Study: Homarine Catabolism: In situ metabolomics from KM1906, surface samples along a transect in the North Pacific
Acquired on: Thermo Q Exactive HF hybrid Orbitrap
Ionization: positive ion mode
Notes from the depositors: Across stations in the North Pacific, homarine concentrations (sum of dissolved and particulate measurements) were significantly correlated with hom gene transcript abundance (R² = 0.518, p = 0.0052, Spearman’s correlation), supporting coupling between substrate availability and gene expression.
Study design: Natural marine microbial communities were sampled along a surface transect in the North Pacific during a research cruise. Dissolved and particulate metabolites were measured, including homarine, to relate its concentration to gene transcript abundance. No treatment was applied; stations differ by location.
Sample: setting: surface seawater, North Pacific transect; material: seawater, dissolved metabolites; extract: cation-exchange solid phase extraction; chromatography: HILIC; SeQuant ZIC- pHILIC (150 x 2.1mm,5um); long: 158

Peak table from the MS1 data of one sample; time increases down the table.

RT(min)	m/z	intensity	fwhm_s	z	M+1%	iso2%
5.31	70.041	2.6e4	6	-	-	-
5.31	438.379	2.3e4	9	-	-	-
5.31	170.154	2.3e4	22	-	-	-
5.31	343.154	2.0e4	86	-	-	-
5.33	319.055	6.1e4	28	-	-	-
5.33	300.998	5.0e4	32	-	-	-
5.33	273.253	2.3e4	32	-	-	-
5.33	143.107	1.5e4	11	-	-	-
5.34	312.229	4.5e4	41	-	-	-
5.34	137.057	2.1e4	11	-	-	-
5.34	284.295	1.8e4	16	-	-	-
5.36	135.096	5.8e4	8	-	-	-
5.36	180.040	3.9e4	31	-	-	-
5.36	106.065	3.0e4	11	-	-	-
5.36	332.185	2.9e4	46	-	-	-
5.36	128.143	1.9e4	5	-	-	-
5.36	91.051	1.9e4	20	-	-	-
5.37	94.066	8.8e4	244	-	-	-
5.37	192.944	6.0e4	40	-	-	-
5.37	147.080	2.5e4	8	-	-	-
5.37	110.060	2.3e4	37	-	-	-
5.37	186.185	2.3e4	82	-	-	-
5.39	241.155	8.4e4	381	-	-	-
5.39	60.045	5.2e4	113	-	-	-
5.39	137.054	3.8e4	29	-	-	-
5.39	147.055	2.8e4	9	-	-	-
5.39	111.067	2.5e4	32	-	-	-
5.39	302.305	2.4e4	6	-	-	-
5.39	114.105	2.4e4	49	-	-	-
5.39	250.086	2.2e4	15	-	-	-
5.39	222.112	1.7e4	8	-	-	-
5.40	285.200	6.1e4	44	-	-	-
5.40	216.095	4.1e4	36	-	-	-
5.40	552.871	2.7e4	18	-	-	-
5.40	178.123	2.3e4	14	-	-	-
5.40	450.184	1.8e4	12	-	-	-
5.42	150.027	2.8e4	21	-	-	-
5.43	166.080	9.1e4	39	-	-	-
5.43	277.922	5.2e4	33	-	-	-
5.43	286.212	3.4e4	60	-	-	-
